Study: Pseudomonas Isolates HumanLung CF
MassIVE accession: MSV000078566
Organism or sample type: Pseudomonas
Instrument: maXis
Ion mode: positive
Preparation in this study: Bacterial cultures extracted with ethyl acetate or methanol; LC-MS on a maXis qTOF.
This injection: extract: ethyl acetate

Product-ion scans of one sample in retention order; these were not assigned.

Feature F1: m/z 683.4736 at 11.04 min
547.474 (100)
226.951 (95)
613.351 (59)
422.882 (41)
662.763 (37)
135.004 (36)
654.349 (36)
681.403 (36)
679.581 (35)
135.120 (33)
406.182 (33)
510.856 (32)
660.982 (31)
352.907 (31)
615.737 (30)
272.982 (29)
634.881 (29)
681.386 (29)
270.025 (29)
647.193 (29)
680.453 (29)
224.097 (27)
419.000 (27)
98.103 (27)
158.965 (27)
199.092 (27)
681.565 (27)
216.096 (26)

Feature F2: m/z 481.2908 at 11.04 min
441.296 (100)
442.297 (33)
479.249 (28)
479.290 (27)
188.100 (23)
149.023 (20)
215.175 (20)
477.243 (19)
158.968 (19)
366.045 (18)
292.170 (17)
311.198 (16)
134.999 (16)
306.892 (16)
446.794 (15)
79.952 (15)
369.854 (15)
439.986 (15)
150.024 (15)
276.941 (15)
145.905 (14)
436.367 (14)
141.166 (14)
314.714 (14)
417.133 (14)
181.118 (13)
239.234 (13)
478.530 (13)

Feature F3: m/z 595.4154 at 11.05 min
525.286 (100)
173.076 (70)
256.959 (53)
281.996 (49)
226.951 (43)
445.172 (41)
218.924 (37)
526.294 (37)
401.245 (35)
462.041 (35)
158.963 (33)
388.858 (33)
120.990 (32)
347.041 (32)
303.219 (32)
310.309 (32)
579.396 (32)
309.190 (31)
362.924 (31)
455.300 (31)
519.522 (31)
592.592 (31)
593.462 (31)
321.866 (30)
354.317 (30)
414.674 (30)
182.107 (29)
348.172 (29)

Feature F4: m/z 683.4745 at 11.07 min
547.465 (100)
613.327 (64)
613.363 (40)
580.440 (36)
180.038 (34)
679.585 (32)
681.367 (32)
200.954 (31)
680.591 (31)
51.028 (31)
138.105 (31)
454.417 (31)
439.206 (29)
619.530 (29)
265.966 (28)
681.412 (28)
273.133 (28)
66.006 (26)
609.916 (26)
256.962 (26)
681.495 (26)
598.316 (25)
263.074 (25)
311.300 (25)
653.001 (25)
490.081 (24)
120.988 (24)
237.213 (24)

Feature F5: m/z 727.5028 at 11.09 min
685.435 (100)
226.951 (64)
725.484 (55)
134.997 (44)
709.531 (44)
686.439 (43)
723.503 (40)
616.380 (39)
621.468 (37)
385.189 (33)
577.385 (33)
456.872 (32)
294.935 (32)
706.487 (32)
199.089 (31)
325.055 (30)
439.294 (30)
503.290 (30)
643.277 (30)
313.308 (30)
449.347 (30)
725.852 (30)
441.219 (29)
413.201 (28)
441.306 (28)
320.861 (28)
455.338 (28)
569.336 (28)

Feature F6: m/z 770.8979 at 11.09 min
226.951 (100)
195.001 (89)
498.901 (82)
362.927 (78)
430.918 (76)
566.887 (50)
634.868 (38)
768.507 (35)
431.930 (32)
265.969 (27)
693.454 (27)
572.654 (26)
145.003 (26)
227.961 (26)
233.067 (24)
339.214 (24)
370.888 (24)
702.855 (24)
427.955 (23)
123.105 (22)
217.109 (22)
339.338 (22)
741.826 (22)
764.579 (22)
767.541 (22)
158.966 (21)
441.306 (21)
635.850 (21)

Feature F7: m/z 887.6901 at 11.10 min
455.313 (100)
456.318 (30)
885.680 (15)
457.321 (15)
226.953 (14)
624.856 (13)
441.292 (12)
317.325 (10)
352.903 (9)
158.963 (9)
862.598 (9)
787.876 (8)
316.153 (8)
752.153 (8)
819.688 (8)
268.977 (8)
638.406 (8)
129.987 (8)
210.032 (8)
430.928 (8)
885.581 (8)
264.939 (7)
336.936 (7)
442.314 (7)
671.552 (7)
883.018 (7)
159.973 (7)
733.462 (7)

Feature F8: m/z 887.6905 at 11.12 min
455.313 (100)
456.315 (42)
885.690 (23)
226.950 (20)
441.300 (14)
270.991 (12)
265.972 (12)
457.326 (11)
471.290 (11)
209.056 (10)
844.488 (10)
302.213 (10)
165.025 (10)
421.102 (10)
271.984 (10)
640.415 (10)
455.000 (9)
455.146 (9)
815.506 (9)
819.616 (9)
129.982 (9)
360.895 (9)
641.931 (9)
158.971 (9)
283.161 (9)
344.397 (9)
408.653 (9)
457.298 (9)

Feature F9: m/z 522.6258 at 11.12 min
455.315 (100)
456.315 (49)
184.888 (35)
119.973 (31)
177.111 (29)
419.254 (29)
489.809 (29)
437.221 (28)
135.007 (26)
303.155 (26)
498.944 (25)
518.314 (25)
307.193 (25)
221.968 (24)
322.085 (24)
143.107 (22)
355.901 (22)
480.519 (22)
519.279 (22)
519.814 (22)
226.245 (21)
320.990 (21)
283.168 (20)
454.957 (20)
259.127 (20)
320.879 (20)
323.204 (20)
519.368 (19)

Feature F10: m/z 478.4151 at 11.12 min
441.298 (100)
459.281 (94)
476.302 (88)
209.045 (73)
149.026 (70)
437.354 (70)
141.164 (65)
135.002 (62)
275.064 (61)
243.249 (60)
475.217 (60)
127.149 (59)
135.046 (59)
139.031 (59)
403.313 (59)
475.319 (58)
172.991 (56)
221.189 (56)
203.184 (54)
309.114 (54)
365.422 (52)
461.285 (52)
345.014 (51)
226.952 (50)
475.495 (50)
475.824 (50)
412.891 (49)
460.299 (49)

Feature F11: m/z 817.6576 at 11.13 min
815.513 (100)
456.314 (36)
575.497 (31)
455.314 (21)
474.942 (21)
430.915 (18)
814.530 (18)
324.654 (18)
226.950 (16)
111.114 (14)
814.476 (14)
621.628 (13)
683.427 (13)
136.011 (12)
542.920 (12)
682.803 (12)
300.965 (12)
97.930 (11)
456.409 (11)
612.347 (11)
200.955 (11)
536.567 (11)
362.926 (11)
549.484 (11)
549.852 (11)
271.981 (11)
385.227 (11)
467.936 (11)

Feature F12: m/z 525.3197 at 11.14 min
522.583 (100)
523.593 (73)
455.308 (70)
424.071 (32)
300.141 (30)
523.313 (30)
247.127 (28)
522.302 (28)
273.993 (27)
271.184 (26)
383.196 (26)
382.293 (24)
270.282 (24)
417.215 (24)
271.280 (23)
350.769 (23)
495.297 (22)
135.007 (22)
184.891 (22)
387.794 (22)
412.902 (22)
232.825 (21)
259.117 (21)
418.822 (21)
507.526 (21)
519.664 (21)
331.269 (21)
457.324 (20)

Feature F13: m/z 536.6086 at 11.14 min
265.968 (100)
129.989 (52)
254.132 (36)
430.907 (35)
122.097 (35)
162.140 (30)
294.945 (30)
298.221 (30)
469.340 (30)
200.946 (29)
441.319 (27)
463.775 (27)
527.252 (27)
283.107 (26)
297.287 (26)
447.203 (26)
533.410 (26)
534.159 (26)
149.046 (25)
491.232 (25)
520.004 (25)
270.978 (24)
300.065 (24)
533.884 (24)
336.927 (24)
534.309 (24)
226.952 (23)
471.248 (23)

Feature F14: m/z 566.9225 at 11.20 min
226.953 (100)
362.928 (75)
430.913 (67)
158.964 (35)
294.939 (21)
228.958 (14)
522.571 (13)
565.324 (13)
523.564 (12)
294.037 (11)
363.925 (11)
90.982 (10)
156.104 (10)
434.003 (10)
291.984 (10)
485.306 (10)
530.336 (10)
535.306 (10)
497.274 (9)
169.000 (9)
158.998 (9)
209.922 (9)
529.338 (9)
563.310 (8)
129.994 (8)
548.328 (8)
143.088 (8)
215.868 (8)

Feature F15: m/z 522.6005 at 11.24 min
522.596 (100)
455.316 (49)
520.316 (48)
457.324 (38)
158.071 (32)
444.271 (32)
270.278 (31)
388.854 (30)
505.319 (30)
307.971 (30)
519.320 (27)
216.919 (27)
270.316 (27)
364.703 (27)
291.854 (26)
240.853 (25)
457.022 (25)
485.291 (24)
128.952 (24)
456.317 (24)
490.818 (24)
184.973 (22)
268.957 (22)
450.385 (22)
386.862 (22)
417.226 (21)
298.346 (21)
184.886 (20)

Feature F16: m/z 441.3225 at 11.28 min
404.748 (100)
438.238 (100)
259.113 (89)
267.891 (83)
217.949 (81)
439.264 (78)
334.227 (73)
226.957 (71)
425.128 (71)
438.352 (71)
199.078 (70)
204.132 (70)
217.106 (70)
273.051 (70)
372.983 (67)
376.222 (67)
412.720 (67)
438.507 (65)
439.351 (65)
196.205 (63)
438.153 (63)
280.172 (62)
401.209 (60)
270.719 (59)
309.282 (57)
315.117 (57)
360.297 (57)
438.794 (57)

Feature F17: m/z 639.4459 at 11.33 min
570.322 (100)
637.358 (98)
401.942 (78)
637.308 (73)
309.320 (70)
156.948 (66)
288.161 (63)
391.147 (63)
569.311 (63)
559.881 (61)
336.953 (60)
344.035 (58)
367.074 (58)
227.959 (52)
238.914 (50)
336.923 (50)
362.934 (50)
590.416 (50)
637.548 (50)
243.251 (49)
255.246 (49)
554.297 (49)
197.976 (48)
233.104 (48)
297.235 (48)
629.479 (48)
227.119 (46)
373.137 (46)

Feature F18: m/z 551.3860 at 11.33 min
481.259 (100)
307.772 (78)
122.095 (52)
313.180 (49)
549.406 (47)
549.301 (43)
497.272 (39)
291.229 (35)
482.267 (35)
549.350 (34)
478.170 (33)
175.093 (31)
525.754 (31)
157.077 (30)
441.302 (30)
508.566 (30)
535.922 (30)
155.074 (30)
299.063 (30)
303.085 (29)
309.985 (29)
226.958 (28)
417.130 (28)
134.019 (27)
423.202 (27)
187.092 (26)
288.184 (26)
346.082 (26)

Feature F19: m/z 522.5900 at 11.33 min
522.595 (100)
149.027 (28)
490.297 (26)
188.108 (24)
520.402 (23)
457.234 (23)
122.092 (22)
437.266 (22)
501.310 (22)
272.989 (21)
485.796 (21)
474.401 (20)
359.769 (20)
420.346 (20)
453.172 (19)
270.313 (19)
347.160 (19)
293.300 (18)
388.840 (18)
458.324 (18)
520.291 (18)
458.711 (18)
479.254 (18)
485.287 (17)
440.880 (17)
504.299 (17)
519.160 (17)
519.368 (17)

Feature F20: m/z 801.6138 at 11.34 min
799.477 (100)
430.915 (59)
737.500 (59)
270.977 (57)
226.952 (53)
251.885 (42)
390.887 (42)
369.269 (36)
799.169 (36)
312.273 (34)
413.267 (33)
556.858 (33)
782.808 (33)
698.535 (33)
259.136 (32)
699.287 (32)
799.717 (31)
185.981 (31)
256.966 (31)
338.734 (31)
597.908 (31)
735.619 (31)
798.079 (31)
798.723 (31)
315.230 (30)
255.173 (29)
469.913 (29)
733.446 (29)

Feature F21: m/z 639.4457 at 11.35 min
569.321 (100)
430.908 (75)
637.386 (69)
553.315 (68)
570.319 (66)
520.822 (63)
597.510 (61)
270.981 (56)
579.369 (55)
571.323 (54)
135.009 (51)
256.963 (51)
570.333 (51)
158.965 (50)
403.860 (50)
437.191 (50)
556.187 (50)
209.111 (48)
636.526 (48)
244.137 (47)
327.341 (47)
637.538 (47)
470.341 (46)
554.307 (46)
203.059 (45)
591.292 (45)
122.093 (44)
310.308 (44)

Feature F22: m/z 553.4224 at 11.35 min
551.357 (100)
550.632 (29)
551.628 (21)
482.262 (13)
216.922 (11)
271.148 (11)
313.184 (10)
293.226 (9)
314.094 (9)
525.915 (8)
142.062 (8)
484.233 (8)
283.269 (8)
163.099 (8)
551.491 (8)
226.955 (8)
551.426 (8)
217.943 (7)
451.226 (7)
551.248 (7)
311.301 (7)
197.974 (7)
550.431 (7)
332.211 (7)
348.987 (7)
547.802 (7)
551.187 (7)
267.046 (7)

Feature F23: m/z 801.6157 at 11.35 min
226.952 (100)
799.535 (40)
154.968 (31)
798.623 (30)
799.727 (29)
201.958 (28)
374.376 (27)
158.965 (26)
439.295 (26)
512.109 (25)
467.339 (25)
545.401 (25)
745.848 (25)
329.197 (24)
152.125 (23)
428.944 (22)
756.941 (22)
136.114 (22)
227.951 (22)
668.900 (22)
498.901 (21)
239.958 (21)
471.338 (21)
198.975 (20)
227.203 (20)
248.026 (20)
362.933 (20)
515.396 (20)

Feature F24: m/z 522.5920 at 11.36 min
522.594 (100)
218.922 (21)
221.135 (18)
270.281 (17)
233.116 (16)
155.067 (16)
479.838 (16)
315.284 (16)
291.226 (15)
377.052 (15)
388.853 (15)
456.852 (15)
492.291 (15)
317.215 (15)
177.113 (15)
270.981 (15)
298.338 (15)
327.201 (15)
455.305 (15)
353.850 (14)
487.263 (14)
520.395 (14)
92.049 (14)
226.952 (14)
441.825 (14)
461.965 (14)
456.335 (13)
520.352 (13)

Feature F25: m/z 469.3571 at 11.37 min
265.961 (100)
427.292 (71)
129.988 (55)
467.097 (41)
200.954 (39)
233.125 (37)
173.159 (36)
466.245 (36)
332.923 (36)
466.294 (36)
370.739 (33)
443.759 (33)
467.400 (33)
261.132 (32)
273.140 (32)
262.945 (31)
384.159 (31)
158.963 (31)
181.121 (29)
255.956 (29)
303.120 (29)
155.104 (29)
171.003 (29)
378.142 (29)
399.255 (29)
284.196 (27)
371.176 (27)
467.218 (27)

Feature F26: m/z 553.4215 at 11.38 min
551.354 (100)
550.630 (41)
226.952 (21)
551.630 (18)
199.092 (12)
407.182 (11)
139.040 (11)
233.034 (11)
371.256 (10)
484.740 (10)
288.202 (10)
297.279 (10)
384.295 (10)
316.139 (9)
485.306 (9)
551.833 (9)
216.931 (9)
314.183 (9)
513.965 (9)
178.988 (9)
191.106 (9)
227.200 (9)
287.135 (9)
407.346 (9)
301.217 (8)
519.301 (8)
533.589 (8)
249.221 (8)

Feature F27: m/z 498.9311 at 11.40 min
226.951 (100)
362.929 (26)
497.289 (15)
158.968 (14)
497.243 (13)
455.309 (11)
333.863 (9)
294.937 (9)
299.132 (9)
191.221 (9)
447.821 (9)
363.940 (8)
159.973 (8)
174.060 (8)
430.904 (8)
487.983 (8)
226.867 (8)
283.171 (8)
474.271 (8)
327.135 (7)
410.202 (7)
215.091 (7)
463.792 (7)
496.826 (7)
273.176 (7)
156.173 (7)
227.949 (7)
456.847 (7)

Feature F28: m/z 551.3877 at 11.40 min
481.259 (100)
311.292 (81)
230.934 (53)
265.970 (52)
347.156 (49)
465.245 (49)
467.201 (49)
112.047 (48)
404.212 (47)
226.951 (45)
270.270 (45)
311.202 (45)
269.094 (44)
226.232 (43)
280.932 (42)
292.966 (42)
243.124 (41)
306.837 (40)
485.112 (40)
512.984 (39)
540.112 (39)
122.096 (38)
482.259 (38)
549.334 (38)
482.229 (37)
485.226 (37)
503.240 (37)
260.814 (36)

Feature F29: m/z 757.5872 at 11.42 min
755.459 (100)
226.952 (73)
712.391 (45)
430.909 (41)
149.187 (37)
755.598 (35)
539.021 (34)
395.950 (33)
709.770 (33)
164.810 (32)
155.024 (30)
270.978 (30)
498.905 (30)
195.020 (28)
266.961 (28)
345.235 (28)
359.271 (28)
228.198 (28)
605.458 (28)
295.089 (27)
420.884 (27)
551.949 (27)
754.537 (27)
441.225 (27)
587.263 (26)
488.872 (25)
677.722 (25)
711.377 (25)

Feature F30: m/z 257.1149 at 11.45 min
175.063 (100)
200.073 (51)
49.910 (39)
189.087 (36)
186.053 (36)
255.129 (32)
211.118 (30)
133.072 (28)
150.056 (26)
171.110 (26)
188.070 (24)
255.218 (24)

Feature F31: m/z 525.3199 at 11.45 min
522.562 (100)
522.591 (82)
523.565 (81)
523.319 (37)
70.002 (27)
523.423 (26)
320.877 (26)
521.826 (25)
320.181 (25)
123.085 (24)
490.822 (24)
247.215 (23)
455.328 (22)
189.054 (22)
270.275 (22)
393.287 (21)
184.892 (20)
311.202 (20)
456.331 (20)
270.317 (19)
216.940 (19)
419.670 (19)
434.131 (19)
284.257 (18)
522.342 (18)
219.096 (18)
422.213 (18)
454.182 (17)

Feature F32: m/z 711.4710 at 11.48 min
552.337 (100)
227.195 (90)
273.861 (88)
381.228 (85)
663.452 (81)
371.160 (79)
236.993 (78)
283.295 (75)
237.220 (72)
279.188 (72)
283.225 (72)
120.967 (71)
281.206 (71)
331.229 (71)
432.822 (71)
669.023 (71)
261.142 (69)
526.284 (68)
211.211 (66)
661.787 (66)
707.473 (66)
442.876 (65)
446.354 (65)
132.984 (63)
159.076 (63)
164.005 (63)
448.226 (63)
647.503 (63)

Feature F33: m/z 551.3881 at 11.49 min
481.259 (100)
311.292 (80)
313.190 (78)
167.084 (67)
465.252 (65)
549.801 (61)
299.359 (59)
308.963 (59)
475.416 (57)
345.165 (54)
485.788 (53)
243.130 (52)
270.284 (50)
287.144 (50)
355.731 (49)
481.325 (49)
139.148 (48)
508.535 (48)
155.062 (47)
243.938 (47)
298.309 (47)
218.069 (46)
322.156 (46)
391.273 (46)
233.107 (45)
354.895 (45)
482.249 (45)
105.902 (43)

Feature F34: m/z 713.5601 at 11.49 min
711.425 (100)
575.505 (51)
576.498 (46)
265.959 (33)
459.317 (26)
85.065 (21)
455.313 (20)
581.981 (19)
271.086 (19)
575.887 (19)
180.882 (19)
265.252 (19)
579.273 (18)
680.910 (18)
121.098 (17)
181.164 (17)
301.110 (17)
665.513 (17)
507.212 (17)
571.476 (17)
163.905 (17)
575.582 (17)
134.996 (16)
308.287 (16)
528.999 (16)
553.380 (16)
697.242 (16)
286.189 (16)

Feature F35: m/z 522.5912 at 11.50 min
520.331 (100)
270.280 (80)
96.867 (74)
455.241 (64)
421.432 (63)
440.333 (61)
271.331 (59)
298.320 (59)
455.695 (58)
455.088 (57)
455.334 (54)
385.173 (53)
297.198 (52)
393.216 (51)
203.919 (49)
230.928 (49)
484.355 (49)
217.098 (48)
485.310 (48)
312.295 (47)
318.932 (47)
464.838 (47)
483.348 (47)
519.355 (47)
123.138 (45)
424.349 (45)
435.201 (45)
407.193 (43)

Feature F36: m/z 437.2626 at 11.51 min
435.230 (100)
252.877 (88)
435.263 (85)
270.251 (60)
309.281 (60)
129.990 (51)
226.954 (51)
341.199 (51)
395.052 (49)
378.331 (47)
191.031 (46)
168.995 (45)
391.346 (45)
434.296 (45)
430.713 (44)
301.200 (43)
308.299 (43)
310.230 (43)
371.163 (41)
435.349 (41)
435.756 (41)
275.714 (40)
354.977 (40)
399.959 (40)
216.933 (39)
398.238 (39)
402.765 (39)
435.142 (39)

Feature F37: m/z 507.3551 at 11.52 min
437.228 (100)
505.336 (97)
469.323 (93)
505.514 (75)
505.307 (54)
142.916 (53)
317.165 (53)
441.766 (49)
454.231 (49)
496.306 (49)
155.143 (45)
438.237 (45)
460.229 (45)
465.026 (45)
458.894 (44)
433.732 (43)
300.979 (42)
173.085 (41)
504.526 (41)
165.127 (40)
487.297 (40)
498.387 (40)
477.265 (39)
478.274 (38)
127.144 (37)
371.137 (37)
505.397 (37)
246.980 (36)

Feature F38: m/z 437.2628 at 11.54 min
435.225 (100)
165.023 (71)
171.000 (68)
228.227 (65)
285.022 (63)
434.254 (57)
423.419 (51)
434.334 (51)
372.173 (49)
373.314 (49)
253.986 (47)
366.137 (47)
371.164 (37)

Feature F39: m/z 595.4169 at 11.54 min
525.285 (100)
593.505 (80)
526.295 (58)
593.291 (54)
548.943 (47)
451.915 (42)
243.208 (41)
255.975 (41)
165.122 (41)
178.990 (41)
322.967 (41)
340.230 (41)
296.293 (38)
526.147 (38)
592.836 (38)
347.153 (37)
340.321 (36)
340.354 (36)
537.946 (36)
497.185 (34)
173.080 (33)
193.193 (33)
252.881 (33)
475.316 (33)
509.283 (33)
186.084 (33)
389.791 (33)
401.935 (33)

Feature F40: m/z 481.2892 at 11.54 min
441.296 (100)
479.243 (33)
108.059 (32)
422.311 (31)
248.129 (30)
472.172 (29)
286.835 (26)
426.265 (26)
273.130 (25)
445.891 (25)
346.360 (24)
474.787 (23)
414.278 (23)
205.216 (22)
413.258 (22)
129.994 (22)
237.223 (22)
158.958 (21)
341.210 (21)
413.946 (21)
236.990 (21)
411.735 (21)
442.288 (20)
479.328 (20)

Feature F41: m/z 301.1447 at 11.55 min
133.083 (100)
283.177 (99)
78.972 (68)
299.170 (58)
299.194 (54)
172.978 (51)
224.187 (51)
242.037 (49)
266.175 (48)
299.118 (48)
130.852 (47)
151.094 (46)
299.144 (41)

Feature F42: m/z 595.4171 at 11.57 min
525.288 (100)
217.069 (61)
199.104 (60)
593.360 (58)
593.309 (57)
322.878 (56)
544.714 (55)
584.510 (55)
272.165 (52)
462.055 (52)
322.321 (49)
392.893 (49)
184.890 (47)
312.299 (47)
471.261 (47)
287.088 (45)
185.076 (43)
213.109 (43)
226.958 (43)
461.268 (43)
550.389 (41)
256.963 (40)
265.984 (40)
320.858 (40)
489.862 (40)
558.184 (40)
580.337 (40)
200.102 (39)

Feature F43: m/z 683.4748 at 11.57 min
680.478 (100)
651.418 (60)
681.381 (60)
613.359 (58)
681.416 (54)
310.207 (51)
636.383 (50)
296.999 (50)
467.296 (48)
681.563 (47)
262.945 (45)
584.312 (44)
306.159 (42)
413.109 (42)
336.917 (42)
681.459 (41)
463.258 (40)
479.211 (40)
531.230 (40)
610.739 (40)
643.450 (40)
322.910 (39)
504.832 (39)
680.565 (39)
282.285 (38)
619.522 (38)
341.277 (37)
353.925 (36)

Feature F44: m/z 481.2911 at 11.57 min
441.296 (100)
214.130 (15)
442.294 (14)
431.689 (14)
371.099 (13)
343.132 (13)
438.237 (13)
479.294 (13)
171.071 (12)
261.142 (12)
479.481 (12)
478.275 (11)
479.235 (11)
479.372 (11)
346.927 (11)
415.271 (11)
184.973 (11)
209.042 (11)
315.157 (11)
411.219 (11)
476.545 (11)
430.937 (10)
443.680 (10)
182.210 (9)
308.188 (9)
413.235 (9)
275.173 (9)
292.137 (9)

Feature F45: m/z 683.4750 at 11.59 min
226.950 (100)
259.113 (80)
613.343 (77)
681.548 (60)
496.861 (57)
301.207 (54)
362.932 (53)
410.855 (52)
651.980 (52)
629.345 (51)
566.894 (50)
267.000 (49)
63.905 (48)
664.471 (47)
321.978 (46)
659.674 (46)
679.593 (46)
209.114 (45)
458.311 (45)
216.942 (44)
507.243 (43)
664.676 (43)
343.968 (42)
415.283 (42)
440.091 (42)
496.267 (42)
649.113 (41)
202.082 (40)

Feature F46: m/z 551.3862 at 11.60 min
481.266 (100)
548.552 (72)
270.279 (70)
311.296 (70)
312.294 (60)
313.178 (53)
522.566 (52)
232.139 (51)
548.863 (51)
549.301 (50)
549.412 (50)
422.376 (49)
540.348 (48)
226.950 (46)
504.268 (45)
205.125 (44)
294.989 (44)
130.139 (41)
518.318 (41)
239.136 (40)
514.957 (40)
515.115 (40)
187.945 (39)
533.460 (38)
155.084 (37)
288.198 (37)
325.062 (37)
472.782 (36)

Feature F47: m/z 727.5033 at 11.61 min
685.431 (100)
686.448 (54)
151.150 (33)
129.993 (31)
725.489 (30)
306.203 (29)
119.088 (27)
270.991 (27)
481.251 (27)
682.781 (27)
438.311 (26)
508.934 (26)
657.363 (26)
385.173 (25)
723.462 (25)
304.979 (24)
557.276 (24)
619.323 (24)
725.813 (24)
178.097 (24)
661.407 (24)
209.038 (23)
226.947 (23)
349.191 (23)
430.913 (23)
175.062 (22)
286.741 (22)
317.910 (22)

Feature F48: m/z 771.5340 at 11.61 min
226.951 (100)
498.900 (59)
158.965 (50)
566.883 (44)
430.915 (40)
362.926 (31)
146.112 (22)
706.625 (21)
195.002 (20)
137.111 (18)
722.661 (17)
767.551 (17)
209.188 (16)
703.862 (16)
239.237 (15)
613.341 (15)
187.089 (15)
745.532 (15)
291.888 (15)
294.946 (15)
602.378 (14)
120.984 (14)
247.152 (14)
265.968 (14)
442.850 (14)
433.952 (13)
148.815 (13)
339.287 (13)

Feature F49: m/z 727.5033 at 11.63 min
685.434 (100)
686.437 (53)
724.507 (28)
687.439 (27)
658.086 (24)
164.015 (23)
725.549 (22)
406.955 (21)
651.859 (19)
705.478 (19)
725.813 (19)
725.600 (18)
385.150 (18)
684.394 (18)
362.938 (17)
442.306 (17)
528.866 (17)
538.338 (17)
576.030 (17)
135.006 (17)
294.948 (17)
502.737 (17)
703.445 (17)
589.512 (17)
183.962 (16)
353.019 (16)
433.173 (16)
441.298 (16)

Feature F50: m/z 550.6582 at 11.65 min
481.259 (100)
233.137 (46)
482.264 (43)
418.134 (37)
313.181 (37)
158.084 (34)
481.293 (34)
200.124 (33)
297.150 (33)
129.991 (32)
298.315 (32)
296.108 (31)
385.392 (30)
299.314 (30)
242.982 (28)
270.284 (28)
329.132 (28)
341.261 (28)
503.272 (28)
240.235 (27)
286.313 (27)
311.293 (27)
475.416 (27)
515.707 (27)
155.069 (25)
415.015 (25)
461.999 (25)
509.478 (25)

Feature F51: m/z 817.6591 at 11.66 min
815.511 (100)
575.504 (27)
226.954 (24)
498.897 (14)
813.519 (12)
430.921 (12)
474.943 (11)
678.891 (11)
542.927 (10)
684.836 (10)
270.984 (10)
315.004 (10)
543.395 (9)
135.002 (9)
311.181 (9)
686.320 (9)
137.137 (9)
401.229 (9)
469.943 (9)
248.028 (8)
148.120 (8)
267.966 (8)
271.980 (8)
774.568 (8)
378.904 (8)
385.242 (8)
592.830 (8)
505.211 (8)
